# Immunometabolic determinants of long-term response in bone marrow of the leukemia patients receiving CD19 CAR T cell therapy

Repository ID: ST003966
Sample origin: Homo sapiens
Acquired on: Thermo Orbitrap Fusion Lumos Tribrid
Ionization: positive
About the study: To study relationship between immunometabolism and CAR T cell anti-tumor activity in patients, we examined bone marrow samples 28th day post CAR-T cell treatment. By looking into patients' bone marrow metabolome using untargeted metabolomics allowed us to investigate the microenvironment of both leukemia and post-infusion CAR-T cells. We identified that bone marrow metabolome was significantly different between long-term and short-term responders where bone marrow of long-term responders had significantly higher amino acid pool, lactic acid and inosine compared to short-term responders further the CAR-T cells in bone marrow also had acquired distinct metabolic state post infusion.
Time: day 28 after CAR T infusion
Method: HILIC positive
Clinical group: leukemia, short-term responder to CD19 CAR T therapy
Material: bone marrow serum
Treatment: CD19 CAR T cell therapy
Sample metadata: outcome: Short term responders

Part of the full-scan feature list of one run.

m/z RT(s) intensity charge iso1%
80.131 741 6.4e5 - -
74.096 743 6.6e5 - -
83.060 743 5.0e5 1 5
142.948 743 3.1e5 - -
104.107 744 2.6e5 - -
80.131 745 6.2e5 - -
124.087 746 3.8e5 - -
74.096 747 8.2e5 - -
83.060 747 5.7e5 - -
74.096 749 7.5e5 - -
126.136 750 8.8e5 - -
118.086 751 3.5e5 - -
83.060 753 5.3e5 - -
74.096 755 7.6e5 - -
81.045 755 3.3e5 - -
83.060 756 5.6e5 - -
83.060 758 5.7e5 1 6
124.087 759 4.4e5 - -
74.096 759 8.0e5 - -
146.980 759 1.8e5 - -
126.136 760 8.6e5 - -
104.107 760 4.5e5 - -
83.060 761 6.1e5 - -
126.136 764 8.5e5 - -
74.096 765 8.8e5 - -
124.087 770 4.2e5 1 7
162.907 770 3.0e5 - -
80.131 772 6.3e5 - -
178.289 774 1.8e5 - -
126.136 775 8.7e5 - -
124.087 776 4.8e5 - -
74.096 776 8.9e5 - -
114.091 776 3.2e5 - -
122.096 777 3.2e5 - -
83.060 778 6.5e5 - -
124.087 778 4.8e5 - -
80.131 780 6.0e5 - -
118.086 780 3.4e5 - -
74.096 781 9.4e5 - -
126.136 781 8.8e5 - -
81.045 781 3.9e5 - -
104.107 783 5.7e5 - -
80.131 785 6.2e5 1 7
118.086 785 3.2e5 - -
74.096 787 9.7e5 - -
104.107 787 5.2e5 - -
126.136 790 9.2e5 - -
80.131 792 5.8e5 - -
124.087 793 5.9e5 - -
178.290 793 2.0e5 - -
118.086 795 3.2e5 - -
80.131 796 5.9e5 1 5
114.091 797 3.7e5 - -
126.136 797 8.9e5 - -
104.107 798 5.9e5 - -
104.107 801 5.0e5 - -
74.096 803 1.0e6 - -
83.060 803 7.5e5 - -
124.087 803 6.3e5 - -
114.091 803 4.0e5 - -
126.136 804 8.3e5 - -
83.060 804 8.0e5 - -
124.087 804 6.1e5 - -
178.287 805 1.7e5 - -
126.136 806 8.2e5 - -
80.131 806 6.3e5 - -
104.107 807 5.7e5 - -
74.096 808 1.1e6 - -
126.136 810 8.4e5 - -
104.107 810 4.1e5 - -
74.096 812 1.1e6 - -
104.107 815 1.0e6 - -
186.995 815 2.3e5 - -
266.173 815 3.2e5 - -
74.096 816 1.1e6 - -
124.087 818 7.1e5 - -
104.107 818 5.5e5 - -
122.096 818 4.3e5 - -
83.060 822 9.1e5 - -
104.107 823 6.1e5 - -
126.136 823 8.3e5 - -
122.096 823 4.6e5 - -
178.288 823 2.4e5 - -
83.060 826 9.1e5 - -
114.091 828 5.4e5 - -
112.076 828 2.3e5 - -
83.060 831 9.5e5 - -
104.107 832 8.8e5 - -
124.087 832 7.1e5 - -
126.136 833 8.1e5 - -
124.087 834 7.1e5 - -
74.096 836 1.1e6 - -
125.107 837 1.6e6 - -
122.096 837 4.5e5 - -
126.136 838 8.5e5 - -
83.060 838 1.1e6 - -
81.045 838 4.4e5 - -
104.107 839 7.9e5 - -
83.060 842 9.8e5 - -
124.087 842 7.5e5 - -
114.091 845 5.6e5 - -
74.096 845 1.2e6 - -
126.136 846 7.7e5 - -
178.287 846 2.3e5 - -
124.087 847 8.2e5 - -
83.060 849 1.0e6 - -
124.087 849 7.5e5 - -
130.159 849 2.7e5 - -
80.131 850 5.8e5 - -
86.096 852 5.6e5 - -
104.107 853 1.2e6 - -
74.096 853 1.2e6 - -
186.995 853 2.8e5 - -
83.060 854 1.0e6 - -
124.087 857 1.3e6 - -
126.136 857 8.0e5 - -
83.060 861 1.1e6 - -
104.107 861 7.3e5 - -
74.096 862 1.1e6 - -
124.087 862 8.3e5 - -
114.091 863 6.9e5 1 7
122.096 865 5.5e5 - -
74.096 865 1.2e6 - -
104.107 865 9.9e5 - -
186.995 866 2.2e5 - -
124.087 867 8.6e5 - -
114.091 869 6.1e5 - -
104.107 871 8.6e5 - -
126.136 871 7.6e5 - -
114.091 871 5.2e5 - -
124.087 874 8.4e5 - -
83.060 874 1.2e6 - -
124.087 877 1.5e6 - -
83.060 880 1.3e6 - -
114.091 880 6.8e5 - -
122.096 880 6.7e5 - -
126.136 881 7.8e5 - -
104.107 881 1.5e6 - -
124.087 881 9.2e5 - -
86.096 881 6.7e5 - -
268.998 881 6.1e5 - -
186.995 881 3.3e5 - -
178.290 882 3.0e5 - -
114.091 883 5.5e5 - -
124.087 888 8.7e5 - -
114.091 888 7.3e5 1 9
124.087 891 9.2e5 - -
74.096 892 1.3e6 - -
104.107 892 1.1e6 - -
264.173 895 2.8e5 - -
114.091 895 7.4e5 - -
124.087 898 8.9e5 - -
